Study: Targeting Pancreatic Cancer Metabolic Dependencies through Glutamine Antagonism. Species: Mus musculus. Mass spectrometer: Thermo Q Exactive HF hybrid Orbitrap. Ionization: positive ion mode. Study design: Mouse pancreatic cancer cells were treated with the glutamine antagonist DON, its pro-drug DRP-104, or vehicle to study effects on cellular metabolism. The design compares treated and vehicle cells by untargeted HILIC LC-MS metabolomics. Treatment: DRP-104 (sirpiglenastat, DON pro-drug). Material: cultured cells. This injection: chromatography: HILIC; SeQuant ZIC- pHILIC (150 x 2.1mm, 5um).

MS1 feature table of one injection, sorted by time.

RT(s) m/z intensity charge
206 340.292 3.9e4 -
206 100.112 3.7e4 -
207 212.038 1.2e5 -
207 186.058 8.8e4 -
207 156.076 8.1e4 -
207 121.820 4.9e4 -
207 77.969 4.9e4 -
207 170.096 3.5e4 -
207 158.081 3.2e4 -
209 77.972 1.7e5 -
209 157.170 1.3e5 -
209 124.087 6.9e4 -
209 202.180 4.0e4 -
209 121.891 3.2e4 -
210 77.995 1.6e5 -
210 125.071 7.1e4 -
210 640.585 4.8e4 -
210 755.538 4.8e4 -
210 132.102 4.7e4 -
210 212.206 4.5e4 -
210 578.415 3.9e4 -
210 487.574 3.8e4 -
210 211.365 3.4e4 -
210 169.086 3.3e4 -
211 212.150 1.3e5 -
211 740.556 7.2e4 -
211 788.667 6.5e4 -
211 799.602 5.4e4 -
211 767.596 5.0e4 -
211 826.664 4.9e4 -
211 422.183 3.6e4 -
212 214.099 2.3e5 -
212 194.084 1.7e5 -
212 612.553 1.2e5 -
212 136.021 6.2e4 -
212 211.983 4.4e4 -
212 577.517 3.6e4 -
212 331.001 3.4e4 -
212 692.521 3.3e4 -
212 702.503 3.3e4 -
214 121.873 1.3e5 -
214 267.144 9.7e4 -
214 755.575 6.0e4 -
214 72.081 5.4e4 -
214 208.076 5.0e4 -
214 272.257 3.6e4 -
215 172.096 4.8e4 -
216 181.026 1.9e5 -
216 825.653 4.7e4 -
216 430.047 3.6e4 -
218 262.046 2.4e5 -
218 121.850 2.2e5 -
218 77.972 1.4e5 -
218 162.058 9.7e4 -
218 611.559 8.0e4 -
218 630.616 7.6e4 -
218 243.133 3.5e4 -
219 160.075 2.0e5 -
219 155.106 4.8e4 -
219 129.102 4.6e4 -
219 310.258 4.5e4 -
219 151.086 4.3e4 -
219 151.061 3.9e4 -
219 776.556 3.8e4 -
220 77.995 1.4e5 -
220 749.585 3.9e4 -
222 121.828 1.6e5 -
222 220.100 7.6e4 -
222 138.066 4.3e4 -
222 207.122 4.0e4 -
222 764.598 3.6e4 -
222 783.606 3.4e4 -
223 77.972 1.4e5 -
223 166.065 6.0e4 -
223 147.055 4.8e4 -
223 707.575 4.3e4 -
223 796.582 4.2e4 -
224 121.872 1.6e5 -
224 263.980 1.1e5 -
224 646.595 5.8e4 -
224 700.525 4.3e4 -
226 250.050 1.2e5 -
226 396.900 9.8e4 -
226 749.613 8.1e4 -
226 78.007 7.6e4 -
226 168.993 6.7e4 -
226 672.611 6.0e4 -
226 603.532 4.5e4 -
226 166.086 3.6e4 -
227 121.871 1.8e5 -
227 121.826 1.8e5 -
227 272.940 1.6e5 -
227 646.611 1.2e5 -
227 423.181 1.2e5 -
227 788.667 7.3e4 -
227 332.963 6.7e4 -
227 121.804 6.5e4 -
227 89.060 6.4e4 -
227 810.679 5.9e4 -
227 637.574 4.8e4 -
